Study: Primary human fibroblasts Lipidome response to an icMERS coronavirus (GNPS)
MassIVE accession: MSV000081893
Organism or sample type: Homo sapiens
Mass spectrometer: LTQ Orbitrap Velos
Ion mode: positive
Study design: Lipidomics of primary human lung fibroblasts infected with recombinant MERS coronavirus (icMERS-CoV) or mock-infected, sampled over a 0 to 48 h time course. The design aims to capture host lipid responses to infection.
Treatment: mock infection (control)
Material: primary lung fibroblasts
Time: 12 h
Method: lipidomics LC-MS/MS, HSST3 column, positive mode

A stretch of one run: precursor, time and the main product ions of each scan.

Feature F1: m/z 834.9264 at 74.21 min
* 184.126,6
* 268.269,6
* 281.260,5
* 338.344,5
* 355.096,16
* 356.384,24
* 357.130,22
* 358.161,5
* 430.038,5
* 464.727,4
* 505.312,5
* 519.674,7
* 534.705,4
* 535.634,11
* 563.666,4
* 567.804,9
* 635.439,15
* 636.840,9
* 649.061,6
* 662.884,8
* 680.909,39
* 689.745,4
* 693.592,5
* 774.817,6
* 775.865,10
* 776.820,13
* 779.291,4
* 789.018,6
* 791.175,7
* 798.777,10
* 799.902,4
* 802.954,5
* 816.266,13
* 817.051,89
* 817.987,100
* 818.793,11

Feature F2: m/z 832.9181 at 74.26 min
* 267.173,3
* 281.093,4
* 282.233,2
* 328.300,2
* 355.157,11
* 356.424,4
* 429.239,2
* 430.113,2
* 463.428,3
* 464.557,2
* 478.767,2
* 503.324,2
* 525.777,2
* 563.849,2
* 565.835,4
* 576.933,2
* 580.524,2
* 586.696,2
* 590.778,2
* 716.941,2
* 744.849,3
* 748.123,2
* 755.055,2
* 759.376,2
* 772.888,14
* 773.748,4
* 778.717,2
* 787.230,4
* 796.716,2
* 799.156,2
* 800.398,5
* 804.462,3
* 814.923,43
* 816.009,100
* 823.462,2
* 824.088,2

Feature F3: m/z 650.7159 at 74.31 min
* 328.405,100
* 329.022,5
* 370.450,4
* 454.664,4
* 492.664,2
* 520.703,1
* 562.737,2
* 594.702,1
* 632.731,3

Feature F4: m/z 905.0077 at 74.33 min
* 169.201,1
* 197.233,1
* 548.508,2
* 549.639,2
* 577.710,3
* 595.923,2
* 603.626,9
* 604.736,4
* 605.745,18
* 607.717,1
* 631.706,3
* 633.773,2
* 659.845,2
* 662.792,1
* 776.138,2
* 844.993,3
* 846.020,1
* 846.959,1
* 858.204,1
* 860.933,1
* 869.048,1
* 870.043,1
* 873.173,2
* 886.100,4
* 887.202,35
* 888.077,100

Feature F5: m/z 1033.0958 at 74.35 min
* 97.101,43
* 115.075,100
* 137.129,33
* 177.852,35
* 223.061,38
* 284.202,44
* 288.827,31
* 322.701,37
* 527.980,34
* 529.066,38
* 595.992,37
* 605.467,47
* 661.416,41
* 668.440,41
* 725.592,40
* 736.455,40
* 741.587,40
* 815.344,43
* 861.290,40
* 1015.048,74

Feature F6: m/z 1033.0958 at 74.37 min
* 593.768,4
* 729.779,7
* 731.717,28
* 733.700,6
* 746.785,6
* 752.763,5
* 760.723,5
* 761.706,9
* 778.907,5
* 805.025,6
* 866.348,5
* 893.003,5
* 901.377,11
* 945.004,11
* 947.093,5
* 948.463,5
* 949.482,6
* 961.162,5
* 962.058,7
* 966.424,5
* 968.307,21
* 970.141,10
* 973.113,6
* 975.161,7
* 977.193,10
* 980.299,25
* 982.291,8
* 983.990,12
* 989.301,6
* 997.470,14
* 998.249,34
* 999.934,38
* 1001.038,7
* 1015.042,100
* 1016.005,42
* 1024.682,5

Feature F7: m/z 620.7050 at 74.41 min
* 602.719,100

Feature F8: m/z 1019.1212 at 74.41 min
* 94.109,63
* 95.085,99
* 109.101,100
* 157.801,50
* 210.906,50
* 214.887,60
* 251.049,52
* 287.792,53
* 401.790,55
* 468.728,59
* 548.747,55
* 605.545,89
* 654.109,56
* 706.970,66
* 719.682,79
* 745.426,56
* 1001.027,82

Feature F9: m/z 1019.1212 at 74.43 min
* 508.113,1
* 551.641,1
* 577.660,6
* 579.703,3
* 605.674,44
* 606.472,3
* 607.790,5
* 620.844,2
* 633.649,8
* 635.708,1
* 661.798,5
* 663.756,3
* 689.794,9
* 691.812,5
* 698.722,2
* 717.777,51
* 719.824,30
* 731.913,2
* 745.811,13
* 747.727,1
* 773.964,2
* 894.293,1
* 922.211,2
* 933.060,1
* 959.492,1
* 962.997,3
* 964.106,3
* 966.292,2
* 970.351,1
* 973.497,2
* 975.214,2
* 983.239,7
* 984.244,6
* 988.779,3
* 1001.204,100
* 1002.196,21

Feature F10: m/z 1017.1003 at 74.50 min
* 95.086,56
* 217.122,90
* 337.797,57
* 390.673,51
* 490.049,58
* 560.422,45
* 631.220,53
* 999.077,100

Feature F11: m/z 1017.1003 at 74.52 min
* 603.718,7
* 605.615,3
* 649.624,4
* 660.811,4
* 661.823,14
* 687.621,3
* 689.774,12
* 715.970,8
* 716.952,6
* 717.753,9
* 746.089,3
* 775.007,3
* 786.905,4
* 806.910,4
* 863.076,4
* 874.505,4
* 889.037,4
* 911.264,4
* 920.135,4
* 929.775,6
* 938.246,4
* 939.144,7
* 941.179,6
* 943.459,7
* 955.408,4
* 957.326,9
* 961.228,7
* 964.300,10
* 968.187,4
* 981.106,11
* 982.359,45
* 983.605,6
* 987.522,5
* 989.111,5
* 999.212,100
* 1000.261,95

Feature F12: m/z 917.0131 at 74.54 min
* 183.218,1
* 562.701,1
* 576.971,1
* 578.883,1
* 592.705,1
* 593.631,1
* 594.827,2
* 631.718,2
* 632.662,3
* 633.807,1
* 647.884,1
* 648.868,2
* 818.208,1
* 819.017,2
* 819.907,1
* 840.565,1
* 843.365,1
* 857.122,4
* 873.058,1
* 881.230,6
* 882.139,11
* 885.062,1
* 886.137,1
* 899.047,35
* 900.084,100
* 900.777,3
* 908.251,1

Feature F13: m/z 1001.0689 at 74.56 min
* 173.785,16
* 184.073,100
* 211.938,17
* 245.107,19
* 257.058,18
* 369.189,17
* 386.663,17
* 449.249,19
* 462.868,16
* 525.790,14
* 525.827,14
* 538.587,32
* 606.514,16
* 728.965,18
* 808.002,19
* 888.741,18
* 983.078,22

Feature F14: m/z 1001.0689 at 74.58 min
* 533.605,2
* 538.807,4
* 645.594,2
* 660.919,2
* 676.918,5
* 688.702,2
* 700.142,2
* 701.880,2
* 716.268,3
* 730.406,2
* 732.929,2
* 745.096,2
* 868.762,2
* 870.803,2
* 887.261,2
* 888.101,2
* 908.149,4
* 927.258,15
* 941.334,3
* 942.150,3
* 943.055,2
* 945.136,3
* 948.280,11
* 951.349,2
* 956.983,2
* 965.194,12
* 966.281,100
* 967.178,2
* 968.066,2
* 969.426,3
* 970.988,3
* 972.410,4
* 973.309,3
* 983.168,45
* 984.174,38
* 984.982,2

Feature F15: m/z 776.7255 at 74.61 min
* 95.086,3
* 109.100,2
* 120.137,2
* 133.086,5
* 135.147,1
* 135.168,2
* 141.051,2
* 175.959,2
* 184.073,100
* 185.076,5
* 186.078,3
* 227.244,2
* 238.814,2
* 245.869,2
* 254.281,2
* 255.897,2
* 268.299,6
* 270.315,3
* 272.293,8
* 282.315,9
* 296.330,7
* 300.326,20
* 323.858,2
* 355.804,2
* 356.385,3
* 378.136,2
* 385.273,10
* 414.741,2
* 459.186,2
* 492.549,11
* 520.580,19
* 576.650,3
* 648.603,2
* 758.858,2
* 776.736,14

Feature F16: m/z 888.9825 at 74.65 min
* 566.809,3
* 576.772,5
* 589.645,4
* 604.871,6
* 650.865,2
* 829.093,5
* 843.227,3
* 844.918,3
* 852.945,4
* 854.127,7
* 855.103,2
* 870.029,4
* 871.201,63
* 872.130,100
* 872.959,3

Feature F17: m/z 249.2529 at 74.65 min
* 118.122,37
* 132.138,100
* 161.096,1

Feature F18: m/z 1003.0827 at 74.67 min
* 123.116,73
* 147.088,63
* 184.073,100
* 204.915,65
* 233.003,65
* 289.693,57
* 309.341,67
* 378.302,61
* 444.940,63
* 452.242,63
* 539.570,59
* 596.570,56
* 632.569,62
* 632.620,62
* 803.776,69

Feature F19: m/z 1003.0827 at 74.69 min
* 486.738,2
* 581.508,2
* 624.709,2
* 693.781,2
* 698.511,2
* 703.916,2
* 777.108,2
* 802.039,2
* 812.204,2
* 837.073,3
* 867.371,2
* 873.021,2
* 886.075,2
* 892.986,2
* 924.380,2
* 927.998,3
* 929.361,6
* 932.159,2
* 938.257,3
* 940.200,4
* 942.983,7
* 943.837,6
* 945.512,3
* 946.507,4
* 947.246,6
* 949.174,2
* 950.382,7
* 957.135,4
* 966.978,9
* 968.184,52
* 969.488,5
* 973.131,2
* 974.156,2
* 985.265,45
* 986.216,100
* 988.211,2

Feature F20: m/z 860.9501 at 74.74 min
* 356.401,3
* 491.514,1
* 576.936,1
* 801.046,1
* 815.242,2
* 828.960,1
* 842.923,15
* 844.023,100
* 844.914,2

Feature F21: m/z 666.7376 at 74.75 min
* 648.009,29
* 648.975,3
* 666.731,100

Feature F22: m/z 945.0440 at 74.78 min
* 197.251,2
* 211.131,1
* 225.184,1
* 239.269,2
* 253.092,1
* 295.158,1
* 300.374,1
* 365.098,1
* 675.886,1
* 676.911,4
* 885.375,2
* 887.037,3
* 899.053,2
* 902.221,1
* 909.161,3
* 910.160,4
* 914.104,1
* 915.065,1
* 926.398,8
* 927.361,34
* 928.145,100

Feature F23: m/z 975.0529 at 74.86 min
* 922.238,2
* 940.182,4
* 956.966,6
* 958.216,100
* 958.902,2

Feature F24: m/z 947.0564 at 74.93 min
* 183.224,1
* 239.299,1
* 253.161,1
* 282.322,1
* 338.391,1
* 591.750,1
* 592.611,1
* 593.837,1
* 647.884,2
* 661.906,1
* 662.720,1
* 850.066,1
* 872.863,2
* 886.809,5
* 887.783,2
* 911.039,2
* 912.126,2
* 914.902,1
* 927.414,3
* 928.483,6
* 929.284,30
* 930.128,100

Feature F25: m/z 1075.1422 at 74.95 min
* 97.101,39
* 106.896,55
* 109.100,51
* 115.075,100
* 155.128,35
* 162.186,36
* 183.946,31
* 462.985,36
* 508.699,44
* 510.545,42
* 532.963,35
* 592.389,44
* 615.531,41
* 657.583,44
* 831.007,48
* 891.836,50

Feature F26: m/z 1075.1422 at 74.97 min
* 369.457,5
* 379.358,6
* 619.929,5
* 678.832,5
* 706.957,5
* 719.863,9
* 734.089,6
* 772.762,5
* 774.859,8
* 775.873,17
* 802.848,6
* 873.011,5
* 878.975,6
* 938.557,7
* 951.406,7
* 968.215,8
* 986.549,5
* 987.357,9
* 990.602,5
* 997.986,39
* 1004.496,14
* 1010.402,10
* 1012.034,8
* 1015.209,14
* 1015.840,12
* 1016.863,11
* 1019.208,12
* 1022.446,14
* 1024.448,7
* 1027.964,88
* 1039.372,8
* 1040.226,28
* 1042.126,6
* 1046.656,6
* 1057.248,100
* 1058.176,52

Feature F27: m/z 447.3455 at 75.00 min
* 85.107,10
* 99.094,10
* 141.053,55
* 148.991,4
* 289.112,100
* 289.993,1
* 307.178,28
* 429.450,3
* 430.432,1
* 431.138,8

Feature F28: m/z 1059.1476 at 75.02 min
* 130.901,33
* 147.851,38
* 166.896,40
* 201.104,45
* 212.180,37
* 217.120,100
* 280.170,38
* 552.602,86
* 571.367,45
* 575.282,34
* 680.374,40
* 724.643,37
* 798.608,40
* 816.316,39
* 939.641,38
* 1041.145,81

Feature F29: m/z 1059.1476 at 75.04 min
* 283.341,6
* 408.494,4
* 507.394,7
* 607.771,5
* 683.889,8
* 706.995,5
* 760.073,8
* 761.824,5
* 766.048,4
* 777.566,9
* 783.382,4
* 791.222,6
* 806.657,8
* 816.891,12
* 887.199,4
* 902.761,5
* 922.455,8
* 928.953,5
* 936.303,6
* 962.043,6
* 980.373,5
* 983.366,10
* 996.202,6
* 997.297,5
* 998.315,8
* 999.505,20
* 1000.930,10
* 1003.228,9
* 1006.356,14
* 1013.305,8
* 1015.464,8
* 1022.977,11
* 1024.263,64
* 1027.305,5
* 1041.297,82
* 1042.335,100

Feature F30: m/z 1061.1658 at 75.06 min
* 136.020,68
* 212.961,77
* 246.183,96
* 325.184,70
* 385.959,73
* 427.430,74
* 542.291,90
* 546.983,100
* 547.133,75
* 621.269,72
* 662.849,83
* 901.329,82
* 948.410,89
* 949.851,94

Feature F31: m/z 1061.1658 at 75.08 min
* 675.943,1
* 724.870,1
* 788.059,3
* 807.788,2
* 899.966,1
* 942.119,2
* 963.152,3
* 985.341,2
* 989.158,1
* 1001.193,2
* 1003.238,2
* 1006.215,2
* 1008.334,2
* 1012.058,1
* 1025.353,7
* 1026.479,7
* 1042.097,3
* 1043.293,100
* 1044.314,10

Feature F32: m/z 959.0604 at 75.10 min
* 412.449,1
* 578.881,2
* 603.739,3
* 606.734,1
* 618.938,2
* 631.678,2
* 634.913,2
* 636.495,1
* 646.866,1
* 656.782,2
* 657.826,2
* 659.847,4
* 675.016,2
* 687.843,2
* 689.846,1
* 833.028,2
* 861.187,2
* 871.138,3
* 875.097,1
* 881.443,1
* 882.275,1
* 897.010,2
* 899.221,7
* 900.022,3
* 901.104,4
* 906.172,1
* 913.180,1
* 915.226,2
* 917.384,2
* 923.043,5
* 924.107,18
* 925.234,2
* 927.363,3
* 928.711,2
* 941.132,52
* 942.181,100

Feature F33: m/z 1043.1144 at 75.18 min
* 132.939,33
* 176.012,26
* 184.072,100
* 208.789,32
* 248.112,29
* 280.960,30
* 371.908,28
* 421.342,29
* 424.106,32
* 446.134,30
* 538.582,41
* 565.606,27
* 593.147,27
* 597.966,26
* 696.453,30
* 738.997,34

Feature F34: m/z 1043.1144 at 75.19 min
* 328.315,1
* 538.724,2
* 645.584,1
* 656.842,1
* 659.803,2
* 687.784,20
* 715.813,11
* 755.582,2
* 788.949,1
* 790.359,1
* 791.668,2
* 930.300,2
* 942.049,1
* 946.649,1
* 950.180,2
* 953.295,1
* 954.829,1
* 964.204,2
* 965.112,1
* 969.228,9
* 969.975,1
* 983.098,3
* 984.117,4
* 990.297,14
* 993.291,2
* 996.436,2
* 998.354,2
* 999.481,1
* 1001.609,1
* 1008.199,100
* 1009.145,1
* 1011.311,1
* 1013.368,2
* 1024.628,4
* 1025.466,42
* 1026.233,35

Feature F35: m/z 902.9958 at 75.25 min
* 590.791,11
* 591.892,5
* 603.646,8
* 646.908,5
* 885.082,38
* 886.119,100

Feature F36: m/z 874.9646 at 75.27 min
* 562.848,6
* 575.665,11
* 577.597,8
* 590.877,4
* 601.541,5
* 603.639,3
* 618.824,5
* 619.890,3
* 689.828,5
* 815.138,5
* 829.098,5
* 839.113,6
* 842.910,4
* 856.100,3
* 857.083,52
* 858.027,100

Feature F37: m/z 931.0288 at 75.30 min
* 618.833,19
* 619.903,12
* 646.899,8
* 647.890,5
* 895.994,5
* 913.205,61
* 914.202,100

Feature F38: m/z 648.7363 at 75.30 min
* 340.392,1
* 648.735,100

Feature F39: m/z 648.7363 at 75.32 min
* 647.970,30
* 648.898,100

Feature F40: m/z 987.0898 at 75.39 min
* 267.336,2
* 281.164,2
* 356.399,2
* 631.738,3
* 655.777,1
* 659.787,2
* 687.754,4
* 715.908,1
* 927.166,4
* 929.145,3
* 945.281,2
* 951.183,2
* 952.090,6
* 956.152,3
* 967.530,2
* 968.471,8
* 969.309,32
* 970.164,100
* 970.876,3
* 977.492,2
